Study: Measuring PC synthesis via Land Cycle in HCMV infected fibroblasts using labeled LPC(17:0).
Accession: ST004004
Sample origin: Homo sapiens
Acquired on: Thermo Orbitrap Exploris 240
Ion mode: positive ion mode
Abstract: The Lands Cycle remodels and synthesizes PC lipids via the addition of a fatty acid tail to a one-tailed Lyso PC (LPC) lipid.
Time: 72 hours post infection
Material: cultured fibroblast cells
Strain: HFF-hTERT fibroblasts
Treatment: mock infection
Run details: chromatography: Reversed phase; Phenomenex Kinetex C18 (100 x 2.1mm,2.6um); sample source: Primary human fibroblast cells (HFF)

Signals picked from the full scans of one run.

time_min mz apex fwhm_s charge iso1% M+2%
6.65 562.5195 6.4e4 4 - - -
6.65 639.5347 5.6e4 6 - - -
6.65 767.5431 5.4e4 3 - - -
6.67 748.5125 4.1e5 20 - - -
6.67 266.2842 2.6e5 4 1 18 -
6.67 738.5501 8.2e4 5 - - -
6.67 786.6008 4.6e4 12 - - -
6.68 512.5037 2.2e5 6 1 39 -
6.68 528.4070 1.2e5 16 - - -
6.68 442.2282 1.1e5 23 - - -
6.68 811.5468 7.9e4 4 - - -
6.68 790.2482 6.3e4 3 - - -
6.68 712.4915 5.8e4 5 - - -
6.68 750.5188 5.7e4 4 - - -
6.68 791.5968 3.9e4 5 - - -
6.70 770.4947 1.7e5 12 - - -
6.70 760.5127 1.3e5 17 - - -
6.70 864.6404 1.0e5 3 - - -
6.70 886.6250 1.0e5 7 - - -
6.70 782.4944 8.3e4 14 - - -
6.71 466.1409 1.6e5 5 - - -
6.71 324.9865 1.1e5 4 - - -
6.71 342.9972 8.8e4 6 - - -
6.71 447.0996 7.8e4 6 - - -
6.71 448.3502 4.9e4 14 - - -
6.71 285.0096 4.9e4 6 - - -
6.72 357.0128 2.8e5 4 1 27 -
6.72 401.0755 2.7e5 4 1 23 -
6.72 225.0429 1.6e5 4 - - -
6.72 1235.7993 1.5e5 4 1 91 -
6.72 489.1461 1.5e5 4 1 36 -
6.72 433.0823 1.3e5 4 - - -
6.72 760.5746 9.4e4 10 - - -
6.72 901.5136 8.8e4 6 - - -
6.72 449.1142 8.6e4 4 - - -
6.72 638.4992 5.3e4 7 - - -
6.73 907.5283 3.2e5 8 1 50 -
6.73 764.5197 1.3e5 8 - - -
6.73 371.0648 1.2e5 5 - - -
6.73 1057.7353 1.1e5 3 - - -
6.73 750.5637 1.1e5 11 - - -
6.73 795.6267 8.5e4 6 - - -
6.73 550.5195 5.8e4 6 - - -
6.73 608.5657 5.4e4 6 - - -
6.73 832.5077 5.4e4 8 - - -
6.73 236.1727 3.9e4 8 - - -
6.74 638.6555 2.3e5 5 1 41 -
6.74 820.5084 1.5e5 16 1 49 -
6.74 767.6495 1.0e5 3 - - -
6.74 806.5907 6.3e4 6 - - -
6.74 382.1708 4.9e4 16 - - -
6.74 818.4913 4.5e4 6 - - -
6.75 632.5283 4.7e5 5 1 44 -
6.75 928.5908 1.6e5 8 1 80 -
6.75 485.2728 8.7e4 25 - - -
6.75 469.3288 6.0e4 13 - - -
6.75 772.5193 4.9e4 3 - - -
6.76 775.5278 2.3e5 22 - - -
6.76 553.3899 2.0e5 4 1 42 -
6.76 750.5074 1.6e5 9 - - -
6.76 698.4732 1.4e5 6 1 63 -
6.76 721.4604 1.1e5 4 - - -
6.76 548.4670 1.0e5 13 - - -
6.76 713.5562 9.2e4 4 - - -
6.76 975.5166 9.0e4 8 - - -
6.76 763.5078 8.3e4 4 - - -
6.76 847.5273 7.6e4 5 - - -
6.76 1257.7820 7.3e4 4 - - -
6.76 925.5147 6.1e4 9 - - -
6.76 1237.8060 4.0e4 4 - - -
6.77 676.4912 4.5e5 6 1 38 -
6.77 931.5278 3.1e5 10 1 66 -
6.77 721.5847 1.8e5 8 1 54 -
6.77 618.5126 9.3e4 5 - - -
6.78 616.4631 9.1e4 8 - - -
6.78 534.4876 8.9e4 3 - - -
6.78 790.5949 8.9e4 8 - - -
6.78 762.2186 8.9e4 6 - - -
6.78 221.1173 8.0e4 5 - - -
6.79 738.5066 3.0e5 9 1 46 -
6.79 808.5079 2.3e5 13 - - -
6.79 551.3709 2.1e5 11 - - -
6.79 489.2247 2.0e5 34 - - -
6.79 513.4152 1.6e5 10 - - -
6.79 776.5291 1.3e5 6 - - -
6.79 681.5219 8.8e4 8 - - -
6.80 793.5434 3.2e5 9 1 55 -
6.80 787.5275 2.0e5 9 - - -
6.80 749.5768 1.4e5 6 - - -
6.80 814.5427 1.0e5 9 - - -
6.80 809.5841 6.3e4 5 - - -
6.81 729.5706 2.9e5 6 - - -
6.81 774.5280 2.7e5 18 - - -
6.81 791.5582 1.9e5 7 - - -
6.81 1074.6918 1.6e5 3 - - -
6.81 664.5277 1.5e5 9 1 55 -
6.81 855.5151 1.2e5 3 - - -
6.81 807.4964 1.2e5 4 - - -
6.81 550.2171 1.1e5 8 - - -
6.81 489.4151 1.0e5 19 - - -
6.81 464.2642 9.9e4 13 - - -
6.81 823.5298 9.8e4 8 - - -
6.82 700.5719 4.2e5 5 1 53 -
6.82 902.5794 3.0e5 6 1 50 -
6.82 1052.7089 2.4e5 3 1 49 -
6.82 804.5548 2.1e5 8 - - -
6.82 682.5615 2.1e5 4 - - -
6.82 779.5607 1.8e5 9 - - -
6.82 797.5845 1.5e5 9 - - -
6.82 803.5601 1.3e5 9 - - -
6.82 621.5688 1.3e5 3 - - -
6.82 835.2386 7.7e4 17 - - -
6.83 341.2686 3.9e5 7 - - -
6.83 792.5539 3.8e5 9 - - -
6.83 976.6852 2.6e5 4 1 57 -
6.83 873.6223 2.4e5 6 1 50 -
6.83 641.5505 2.0e5 5 - - -
6.83 781.6107 1.3e5 8 - - -
6.83 728.5695 1.2e5 4 - - -
6.83 538.5197 8.1e4 6 - - -
6.84 776.5796 3.8e5 7 1 66 -
6.84 785.5845 3.7e5 11 - - -
6.84 895.5278 2.6e5 4 1 51 -
6.84 620.5659 2.0e5 6 - - -
6.84 596.5657 1.8e5 4 - - -
6.84 809.5115 1.6e5 10 - - -
6.84 552.4981 1.2e5 6 - - -
6.84 426.3660 1.0e5 8 - - -
6.84 765.5442 9.9e4 20 - - -
6.84 644.5733 9.4e4 11 - - -
6.84 693.5815 8.4e4 8 - - -
6.84 492.4262 7.7e4 11 - - -
6.85 923.5619 2.7e5 9 1 78 -
6.85 930.6071 2.7e5 6 1 78 -
6.85 1261.8142 2.3e5 4 1 97 61
6.85 447.3469 1.9e5 5 - - -
6.85 913.5125 1.9e5 4 - - -
6.85 504.4043 1.6e5 5 - - -
6.85 1283.7961 1.5e5 4 - - -
6.85 562.4099 1.3e5 11 - - -
6.85 485.2728 1.3e5 14 - - -
6.85 419.2429 1.2e5 6 - - -
6.85 936.5659 1.1e5 4 - - -
6.85 760.5816 1.1e5 14 - - -
6.85 612.5196 1.0e5 9 - - -
6.85 503.3559 9.9e4 4 - - -
6.85 548.4671 9.0e4 5 - - -
6.85 800.5801 8.6e4 9 - - -
6.85 420.3192 8.2e4 4 - - -
6.85 802.4907 8.1e4 4 - - -
6.86 252.2685 4.5e5 4 - - -
6.86 714.5065 3.7e5 13 1 51 -
6.86 901.5808 1.8e5 6 - - -
6.86 557.4525 1.7e5 7 1 55 -
6.86 572.4369 1.5e5 15 - - -
6.86 772.6460 1.3e5 4 - - -
6.86 400.1813 1.2e5 16 - - -
6.86 923.6371 7.6e4 4 - - -
6.86 342.2719 6.1e4 7 - - -
6.87 746.4710 2.5e5 7 - - -
6.87 484.3843 1.1e5 12 - - -
6.87 760.4874 1.0e5 6 - - -
6.87 748.4877 9.9e4 6 - - -
6.87 494.4110 7.7e4 5 - - -
6.87 299.0616 6.6e4 4 - - -
6.88 790.5435 3.9e5 17 - - -
6.88 806.4916 1.9e5 13 1 58 -
6.88 812.5270 1.5e5 6 - - -
6.88 935.5614 1.4e5 9 - - -
6.88 561.4881 1.3e5 7 - - -
6.89 882.5977 9.8e4 4 - - -
6.89 800.4748 8.2e4 4 - - -
6.90 796.5085 2.5e5 8 - - -
6.90 833.2412 1.6e5 20 - - -
6.90 736.4889 1.3e5 14 1 74 -
6.92 510.4879 3.0e5 4 - - -
6.92 747.4747 1.3e5 6 - - -
6.92 427.1726 1.2e5 19 - - -
6.92 479.3197 1.1e5 7 - - -
6.92 498.3997 9.5e4 6 - - -
6.92 537.1659 9.1e4 3 - - -
6.93 811.5245 3.0e5 14 - - -
6.93 835.5268 2.9e5 8 - - -
6.93 532.4694 2.2e5 4 - - -
6.93 611.6078 1.4e5 3 - - -
6.93 1271.7970 1.3e5 4 - - -
6.93 859.5303 1.1e5 4 - - -
6.93 626.2348 1.1e5 6 - - -
6.93 825.4990 9.3e4 4 - - -
6.93 517.4461 8.7e4 5 - - -
6.94 693.6135 4.2e5 8 1 57 -
6.94 651.5669 3.4e5 8 - - -
6.94 690.5438 2.2e5 12 - - -
6.94 851.5135 1.6e5 9 - - -
6.94 833.5078 1.0e5 8 - - -
6.94 902.5130 9.9e4 6 - - -
6.95 1249.8151 2.9e5 5 - - -
6.95 812.5876 1.3e5 3 - - -
6.95 858.5248 1.3e5 10 - - -
6.95 999.2897 1.2e5 3 - - -
6.95 564.4309 1.2e5 19 - - -
6.95 469.2192 1.1e5 6 - - -
6.95 878.6573 1.1e5 4 - - -
6.96 834.5237 4.6e5 9 - - -
6.96 828.5061 2.0e5 4 - - -
6.96 669.6225 1.2e5 3 - - -
6.97 912.6410 1.9e5 9 - - -
6.97 916.5942 1.9e5 12 1 78 -
6.97 668.6186 1.6e5 6 - - -
6.97 846.5239 1.2e5 8 - - -
6.97 832.5082 1.1e5 8 - - -
6.97 579.5336 7.5e4 3 - - -
6.98 895.6099 4.1e5 13 - - -
6.98 810.5258 2.6e5 20 - - -
6.98 368.3886 2.1e5 4 - - -
6.98 1076.7073 1.8e5 3 1 65 -
6.98 1159.9310 1.6e5 4 - - -
6.98 568.3629 1.4e5 8 - - -
6.98 422.2175 1.1e5 12 - - -
6.98 786.5246 1.0e5 16 - - -
6.99 778.5343 3.6e5 12 - - -
6.99 617.5502 3.4e5 14 - - -
6.99 607.4336 3.3e5 5 1 43 -
6.99 777.5246 3.3e5 7 - - -
6.99 613.5149 2.8e5 6 1 38 -
6.99 1054.7258 2.3e5 4 - - -
6.99 734.4709 2.2e5 6 - - -
6.99 569.4775 1.5e5 7 - - -
6.99 483.2716 1.3e5 19 - - -
6.99 542.4261 1.0e5 6 - - -
7.00 702.5875 3.0e5 6 - - -
7.00 531.4610 1.0e5 8 - - -
7.01 385.3467 3.0e5 4 - - -
7.01 798.5003 1.3e5 3 - - -
7.02 618.5537 1.9e5 11 - - -
7.02 449.3963 1.1e5 4 - - -
7.03 774.5045 4.6e5 3 - - -
7.03 825.5390 2.4e5 10 - - -
7.03 530.4216 2.2e5 7 - - -
7.03 820.5079 2.0e5 11 - - -
7.03 751.5079 1.9e5 3 - - -
7.03 453.3939 1.9e5 8 - - -
7.04 625.2367 1.9e5 19 - - -
7.04 761.2207 1.9e5 21 - - -
7.05 818.5699 3.4e5 9 1 54 -
7.05 695.5385 2.1e5 9 - - -
7.05 678.5434 2.0e5 5 - - -
7.05 716.5588 1.6e5 2 - - -
7.06 933.5440 4.1e5 5 - - -
7.06 990.7004 2.8e5 3 - - -
7.06 834.2399 1.7e5 17 - - -
7.07 816.5058 1.7e5 4 - - -
7.07 564.5350 1.6e5 6 - - -
7.08 800.5422 4.8e5 6 1 51 -
7.08 933.6257 4.1e5 7 - - -
7.08 696.5767 3.8e5 2 1 46 -
7.08 1251.8284 3.6e5 3 - - -
7.08 911.6382 3.3e5 4 - - -
7.08 719.6276 2.5e5 8 1 53 -
7.08 1194.8159 2.5e5 3 - - -
7.08 823.6009 2.0e5 8 - - -
7.08 1488.8914 1.8e5 3 1 94 -
7.08 896.6142 1.6e5 10 - - -
7.09 1466.9091 3.5e5 6 1 116 -
7.09 805.5747 3.5e5 4 - - -
7.09 827.5565 2.6e5 7 - - -
7.09 398.3628 2.3e5 21 - - -
7.09 464.2647 1.9e5 6 - - -
7.09 377.2155 1.9e5 8 - - -
7.09 991.7053 1.6e5 5 - - -
7.10 1260.7984 3.0e5 5 - - -
7.10 750.5050 2.3e5 9 - - -
7.10 370.3551 2.2e5 4 - - -
7.10 792.6095 1.9e5 6 - - -
7.10 934.5471 1.8e5 12 - - -
7.11 760.4861 4.7e5 6 1 56 -
7.11 865.7030 2.9e5 3 - - -
7.11 1433.0412 1.9e5 4 - - -
7.11 492.4264 1.5e5 7 - - -
7.12 369.3516 4.4e5 5 - - -
7.12 678.5068 3.8e5 5 - - -
7.12 576.5073 2.4e5 4 - - -
7.12 496.3617 2.2e5 3 - - -
7.12 1448.0678 1.5e5 3 - - -
7.13 779.5402 3.8e5 8 - - -
7.13 466.2587 2.3e5 7 - - -
7.13 497.3580 2.3e5 6 - - -
7.13 791.5588 1.9e5 7 - - -
7.13 517.4466 1.6e5 7 - - -
7.14 404.2069 3.3e5 10 - - -
7.14 838.5581 3.3e5 6 - - -
7.14 554.5143 3.0e5 5 - - -
7.14 394.3468 2.2e5 7 - - -
7.15 760.2203 4.4e5 37 - - -
7.15 687.2012 2.4e5 25 - - -
7.16 762.5029 3.9e5 9 - - -
7.16 744.4944 2.4e5 4 - - -
7.18 524.5038 3.1e5 2 - - -
7.18 833.2415 2.0e5 4 - - -
7.18 819.5903 1.9e5 5 - - -
7.18 770.0603 1.8e5 5 - - -
7.19 656.5826 3.4e5 4 - - -
7.19 631.5658 3.2e5 8 - - -
7.19 624.2361 3.1e5 14 - - -
7.19 816.5577 2.7e5 8 - - -
7.19 359.2047 2.0e5 14 - - -
7.19 774.6606 2.0e5 5 - - -
7.19 698.2543 1.9e5 8 - - -
7.19 842.5221 1.8e5 4 - - -
7.20 909.6263 4.6e5 6 - - -
7.20 913.5764 3.3e5 6 1 58 -
7.20 814.6048 3.2e5 3 - - -
7.20 381.1676 2.8e5 3 - - -
7.20 781.0524 2.7e5 6 - - -
7.20 822.5889 2.4e5 7 - - -
7.20 502.3524 2.2e5 27 - - -
7.20 592.4623 1.5e5 6 - - -
7.21 793.5551 4.3e5 16 - - -
7.21 865.5303 2.8e5 9 - - -
7.22 796.5277 2.7e5 9 1 78 -
7.23 371.1015 1.3e5 6 - - -
7.24 520.3631 2.6e5 19 - - -
7.24 591.4595 2.5e5 10 - - -
7.25 563.5034 4.3e5 5 - - -
7.25 441.2248 4.0e5 19 - - -
7.25 745.6026 3.2e5 4 - - -
7.25 802.5580 3.2e5 12 - - -
7.25 568.3631 2.1e5 9 - - -
7.26 815.5602 4.6e5 12 - - -
7.26 611.1847 3.5e5 37 - - -
7.26 698.5122 2.7e5 3 - - -
7.26 853.5693 2.5e5 11 - - -
7.27 830.5674 3.8e5 7 - - -
7.27 775.0532 2.6e5 7 - - -
7.28 521.1363 4.2e5 4 - - -
7.28 478.3890 4.1e5 20 - - -
7.28 540.5347 3.8e5 6 - - -
7.28 842.5730 3.4e5 11 - - -
7.28 731.5790 3.0e5 4 - - -
7.28 853.5292 2.2e5 11 - - -
7.29 704.5794 2.8e5 7 - - -
7.29 760.0749 2.3e5 3 - - -
7.30 777.0656 2.2e5 7 - - -
7.32 209.1173 3.9e5 30 - - -
7.32 769.0531 2.6e5 4 - - -
7.32 858.5612 2.1e5 2 - - -
7.33 837.5438 4.0e5 14 - - -
7.33 1251.8309 3.8e5 4 - - -
7.33 802.5336 2.1e5 2 - - -
7.35 426.3655 3.5e5 5 - - -
7.35 831.6588 3.0e5 4 - - -
7.35 1483.0557 2.7e5 5 - - -
7.36 692.5225 3.7e5 6 - - -
7.36 771.0672 3.7e5 9 - - -
7.36 502.2927 3.5e5 3 - - -
7.36 1460.0709 3.5e5 4 - - -
7.36 805.5540 3.4e5 12 - - -
7.36 1476.0994 2.6e5 3 1 141 -
7.36 1481.1325 2.3e5 4 1 135 -
7.37 1103.8678 4.1e5 4 - - -
7.37 1503.1166 3.8e5 4 1 86 -
7.37 1510.0835 3.7e5 3 1 78 -
7.37 541.4462 3.6e5 7 - - -
7.37 737.5317 3.4e5 9 - - -
7.37 656.5821 3.3e5 4 - - -
7.37 800.5183 3.0e5 4 - - -
7.37 526.3163 2.0e5 6 - - -
7.38 795.6311 4.4e5 9 - - -
7.38 810.5418 2.3e5 6 - - -
7.39 591.4588 3.7e5 3 - - -
7.40 847.5998 4.7e5 5 - - -
7.40 572.4881 3.0e5 6 - - -
7.42 761.2203 3.4e5 7 - - -
7.43 666.6400 4.5e5 2 - - -
7.43 750.5366 3.9e5 4 - - -
7.43 934.6385 3.7e5 7 - - -
7.43 840.5746 2.7e5 4 - - -
7.44 757.6215 4.1e5 5 - - -
7.44 264.2687 3.1e5 2 - - -
7.44 824.5406 2.9e5 4 - - -
7.45 804.5551 3.7e5 7 - - -
7.45 705.5631 2.8e5 4 - - -
7.45 740.5581 2.5e5 6 - - -
7.47 1458.0508 4.0e5 2 - - -
7.48 404.2067 2.7e5 10 - - -
7.49 685.4361 4.7e5 5 - - -
7.49 755.6056 4.7e5 5 - - -
7.49 1464.0904 3.7e5 4 - - -
7.51 1500.1002 4.1e5 8 1 105 -
7.51 780.5884 3.5e5 10 - - -
7.52 1534.1665 4.1e5 7 - - -
7.54 742.5756 4.0e5 4 - - -
7.54 799.5473 2.6e5 6 - - -
7.55 1142.7537 4.8e5 6 1 94 -
7.55 1489.1034 4.6e5 4 - - -
7.56 1526.1185 3.3e5 5 - - -
7.56 531.4447 3.1e5 17 - - -
7.56 849.5691 2.7e5 5 - - -
7.57 1510.0870 3.2e5 4 1 129 -
7.58 1552.2096 3.5e5 6 - - -
